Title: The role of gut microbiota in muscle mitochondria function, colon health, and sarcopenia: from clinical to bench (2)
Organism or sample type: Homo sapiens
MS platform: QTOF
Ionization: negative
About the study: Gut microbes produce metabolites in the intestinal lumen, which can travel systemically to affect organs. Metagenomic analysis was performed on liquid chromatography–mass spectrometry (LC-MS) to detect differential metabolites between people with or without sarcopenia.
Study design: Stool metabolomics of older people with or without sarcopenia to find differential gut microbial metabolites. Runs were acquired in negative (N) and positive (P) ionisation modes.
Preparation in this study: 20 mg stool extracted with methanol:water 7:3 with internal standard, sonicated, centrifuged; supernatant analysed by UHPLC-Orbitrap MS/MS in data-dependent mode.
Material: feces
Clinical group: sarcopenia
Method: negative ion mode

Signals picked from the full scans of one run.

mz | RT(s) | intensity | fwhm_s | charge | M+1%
314.896 | 43 | 9.4e2 | 2 | - | -
330.869 | 43 | 9.4e2 | 2 | - | -
216.919 | 43 | 7.9e2 | 2 | - | -
134.961 | 43 | 4.4e2 | 3 | - | -
98.956 | 44 | 1.1e3 | 3 | - | -
385.086 | 44 | 9.8e2 | 4 | - | -
289.108 | 44 | 3.7e2 | 4 | - | -
470.912 | 44 | 2.9e2 | 3 | - | -
233.984 | 44 | 7.8e2 | 3 | - | -
118.969 | 44 | 6.2e2 | 4 | - | -
158.038 | 44 | 5.1e2 | 6 | - | -
288.112 | 44 | 4.9e2 | 5 | - | -
312.054 | 45 | 8.0e2 | 2 | - | -
243.018 | 45 | 7.9e2 | 3 | - | -
214.021 | 45 | 6.8e2 | 4 | - | -
134.943 | 45 | 4.6e2 | 2 | - | -
192.958 | 45 | 1.2e3 | 3 | - | -
110.985 | 45 | 1.1e3 | 2 | - | -
308.098 | 45 | 1.0e3 | 2 | - | -
257.934 | 45 | 8.2e2 | 2 | - | -
331.053 | 45 | 8.0e2 | 2 | - | -
227.024 | 45 | 7.4e2 | 2 | - | -
353.026 | 45 | 6.9e2 | 2 | - | -
194.956 | 45 | 5.5e2 | 2 | - | -
301.974 | 45 | 5.4e2 | 5 | - | -
241.961 | 45 | 5.4e2 | 2 | - | -
259.932 | 45 | 4.3e2 | 2 | - | -
175.025 | 45 | 3.4e2 | 2 | - | -
258.983 | 45 | 3.4e2 | 2 | - | -
103.059 | 45 | 3.2e2 | 3 | - | -
132.947 | 46 | 1.2e3 | 4 | - | -
181.072 | 46 | 1.0e3 | 4 | - | -
262.075 | 46 | 8.3e2 | 2 | - | -
152.986 | 46 | 8.3e2 | 2 | - | -
219.977 | 46 | 7.4e2 | 2 | - | -
211.082 | 46 | 6.9e2 | 3 | - | -
456.993 | 46 | 6.2e2 | 3 | - | -
274.959 | 46 | 5.0e2 | 2 | - | -
316.100 | 46 | 4.5e2 | 2 | - | -
159.034 | 46 | 4.5e2 | 6 | - | -
372.934 | 46 | 4.4e2 | 2 | - | -
260.062 | 46 | 4.4e2 | 2 | - | -
361.012 | 46 | 4.0e2 | 2 | - | -
370.046 | 46 | 3.6e2 | 2 | - | -
410.031 | 46 | 3.5e2 | 3 | - | -
310.039 | 46 | 3.3e2 | 2 | - | -
326.013 | 46 | 1.1e3 | 3 | - | -
173.013 | 46 | 8.5e2 | 8 | - | -
328.028 | 46 | 8.2e2 | 2 | - | -
360.050 | 46 | 6.6e2 | 3 | - | -
423.990 | 46 | 6.5e2 | 2 | - | -
246.030 | 46 | 5.6e2 | 3 | - | -
414.076 | 46 | 5.1e2 | 2 | - | -
266.004 | 47 | 1.3e3 | 3 | - | -
314.980 | 47 | 1.1e3 | 4 | - | -
412.956 | 47 | 8.8e2 | 2 | - | -
592.933 | 47 | 8.5e2 | 2 | - | -
256.091 | 47 | 8.1e2 | 4 | - | -
379.955 | 47 | 7.7e2 | 2 | - | -
272.065 | 47 | 6.6e2 | 4 | - | -
521.967 | 47 | 5.3e2 | 2 | - | -
238.994 | 47 | 1.3e3 | 2 | - | -
254.967 | 47 | 1.2e3 | 2 | - | -
532.924 | 47 | 1.0e3 | 2 | - | -
320.996 | 47 | 9.3e2 | 2 | - | -
218.040 | 47 | 9.2e2 | 4 | - | -
258.082 | 47 | 9.0e2 | 2 | - | -
480.980 | 47 | 7.8e2 | 2 | - | -
548.897 | 47 | 7.4e2 | 2 | - | -
418.973 | 47 | 7.4e2 | 2 | - | -
363.981 | 47 | 6.7e2 | 2 | - | -
516.950 | 47 | 5.2e2 | 2 | - | -
223.019 | 47 | 5.1e2 | 2 | - | -
214.049 | 48 | 1.1e3 | 2 | - | -
981.016 | 48 | 3.9e2 | 93 | - | -
212.032 | 48 | 1.2e3 | 2 | - | -
198.075 | 48 | 9.7e2 | 3 | - | -
196.059 | 48 | 9.1e2 | 2 | - | -
303.119 | 48 | 8.6e2 | 3 | - | -
223.138 | 48 | 8.3e2 | 3 | - | -
263.097 | 48 | 8.3e2 | 2 | - | -
149.101 | 48 | 6.3e2 | 3 | - | -
167.082 | 48 | 5.9e2 | 2 | - | -
244.166 | 49 | 1.3e3 | 3 | - | -
142.051 | 49 | 1.3e3 | 6 | - | -
83.014 | 49 | 1.1e3 | 2 | - | -
154.062 | 49 | 7.0e2 | 10 | - | -
232.099 | 49 | 5.9e2 | 3 | - | -
177.077 | 49 | 5.5e2 | 6 | - | -
294.119 | 49 | 4.8e2 | 3 | - | -
285.085 | 49 | 3.2e2 | 2 | - | -
145.062 | 49 | 1.1e3 | 6 | - | -
235.040 | 49 | 9.6e2 | 3 | - | -
266.124 | 49 | 9.5e2 | 2 | - | -
131.035 | 49 | 8.1e2 | 5 | - | -
154.027 | 49 | 7.4e2 | 6 | - | -
222.097 | 49 | 6.5e2 | 3 | - | -
341.107 | 49 | 6.1e2 | 6 | - | -
264.107 | 49 | 5.2e2 | 3 | - | -
164.039 | 49 | 5.1e2 | 4 | - | -
442.155 | 49 | 4.7e2 | 3 | - | -
157.061 | 49 | 3.2e2 | 2 | - | -
367.081 | 50 | 1.2e3 | 2 | - | -
200.056 | 50 | 1.2e3 | 7 | - | -
253.092 | 50 | 1.2e3 | 4 | - | -
73.030 | 50 | 1.1e3 | 3 | - | -
173.060 | 50 | 1.1e3 | 2 | - | -
203.104 | 50 | 1.0e3 | 4 | - | -
367.135 | 50 | 1.0e3 | 2 | - | -
201.088 | 50 | 9.1e2 | 3 | - | -
296.098 | 50 | 8.2e2 | 2 | - | -
185.093 | 50 | 7.2e2 | 4 | - | -
217.082 | 50 | 7.1e2 | 1 | - | -
143.035 | 50 | 6.7e2 | 5 | - | -
295.061 | 50 | 6.3e2 | 3 | - | -
318.129 | 50 | 5.7e2 | 3 | - | -
108.046 | 50 | 4.9e2 | 4 | - | -
115.041 | 50 | 4.6e2 | 4 | - | -
230.113 | 50 | 4.6e2 | 2 | - | -
84.046 | 50 | 4.5e2 | 3 | - | -
182.049 | 50 | 4.3e2 | 2 | - | -
322.114 | 50 | 4.1e2 | 6 | - | -
281.088 | 50 | 4.1e2 | 4 | - | -
433.181 | 50 | 3.9e2 | 2 | - | -
189.089 | 50 | 3.7e2 | 2 | - | -
93.046 | 50 | 1.3e3 | 3 | - | -
262.093 | 50 | 1.2e3 | 3 | - | -
158.046 | 50 | 1.2e3 | 3 | - | -
230.067 | 50 | 1.2e3 | 3 | - | -
137.036 | 50 | 1.2e3 | 3 | - | -
103.040 | 50 | 1.1e3 | 3 | - | -
175.025 | 50 | 1.1e3 | 3 | - | -
251.077 | 50 | 1.0e3 | 4 | - | -
193.034 | 50 | 1.0e3 | 3 | - | -
216.088 | 50 | 9.8e2 | 2 | - | -
163.061 | 50 | 9.4e2 | 3 | - | -
207.049 | 50 | 9.4e2 | 3 | - | -
105.019 | 50 | 8.9e2 | 3 | - | -
175.064 | 50 | 8.4e2 | 4 | - | -
275.125 | 50 | 7.7e2 | 4 | - | -
176.056 | 50 | 7.6e2 | 2 | - | -
112.041 | 50 | 5.6e2 | 2 | - | -
190.071 | 50 | 5.6e2 | 2 | - | -
195.049 | 50 | 5.2e2 | 2 | - | -
215.032 | 50 | 5.2e2 | 4 | - | -
288.117 | 50 | 5.1e2 | 3 | - | -
304.104 | 50 | 5.0e2 | 2 | - | -
383.118 | 50 | 4.9e2 | 2 | - | -
209.066 | 50 | 4.9e2 | 3 | - | -
156.031 | 50 | 4.8e2 | 3 | - | -
223.082 | 50 | 4.7e2 | 3 | - | -
250.093 | 50 | 4.3e2 | 2 | - | -
138.056 | 50 | 4.3e2 | 3 | - | -
470.151 | 50 | 4.3e2 | 2 | - | -
97.030 | 50 | 4.3e2 | 3 | - | -
237.061 | 50 | 3.6e2 | 2 | - | -
98.061 | 50 | 3.4e2 | 2 | - | -
295.102 | 50 | 3.3e2 | 2 | - | -
360.142 | 50 | 3.2e2 | 3 | - | -
166.018 | 50 | 3.1e2 | 3 | - | -
177.040 | 51 | 1.3e3 | 3 | - | -
290.088 | 51 | 1.2e3 | 4 | - | -
308.098 | 51 | 1.1e3 | 3 | - | -
221.066 | 51 | 1.1e3 | 3 | - | -
193.072 | 51 | 1.1e3 | 5 | - | -
242.114 | 51 | 1.1e3 | 2 | - | -
289.140 | 51 | 1.0e3 | 2 | - | -
349.123 | 51 | 1.0e3 | 3 | - | -
227.023 | 51 | 9.6e2 | 3 | - | -
305.135 | 51 | 9.2e2 | 3 | - | -
117.019 | 51 | 9.2e2 | 3 | - | -
206.049 | 51 | 9.1e2 | 3 | - | -
459.170 | 51 | 9.0e2 | 3 | - | -
132.067 | 51 | 8.9e2 | 4 | - | -
305.086 | 51 | 8.4e2 | 3 | - | -
415.144 | 51 | 8.3e2 | 3 | - | -
339.092 | 51 | 7.8e2 | 3 | - | -
260.078 | 51 | 7.7e2 | 3 | - | -
186.077 | 51 | 7.4e2 | 7 | - | -
239.114 | 51 | 7.4e2 | 3 | - | -
218.066 | 51 | 7.4e2 | 3 | - | -
299.134 | 51 | 7.3e2 | 4 | - | -
215.104 | 51 | 7.2e2 | 4 | - | -
235.081 | 51 | 7.0e2 | 3 | - | -
99.009 | 51 | 6.8e2 | 3 | - | -
257.067 | 51 | 6.7e2 | 3 | - | -
263.078 | 51 | 6.5e2 | 2 | - | -
228.097 | 51 | 6.5e2 | 2 | - | -
287.052 | 51 | 6.4e2 | 2 | - | -
361.075 | 51 | 6.3e2 | 2 | - | -
315.156 | 51 | 6.2e2 | 2 | - | -
155.008 | 51 | 6.2e2 | 3 | - | -
321.081 | 51 | 6.1e2 | 3 | - | -
229.080 | 51 | 5.8e2 | 4 | - | -
293.087 | 51 | 5.8e2 | 3 | - | -
385.171 | 51 | 5.7e2 | 2 | - | -
207.087 | 51 | 5.6e2 | 3 | - | -
332.145 | 51 | 5.1e2 | 2 | - | -
302.134 | 51 | 5.1e2 | 3 | - | -
249.061 | 51 | 5.1e2 | 2 | - | -
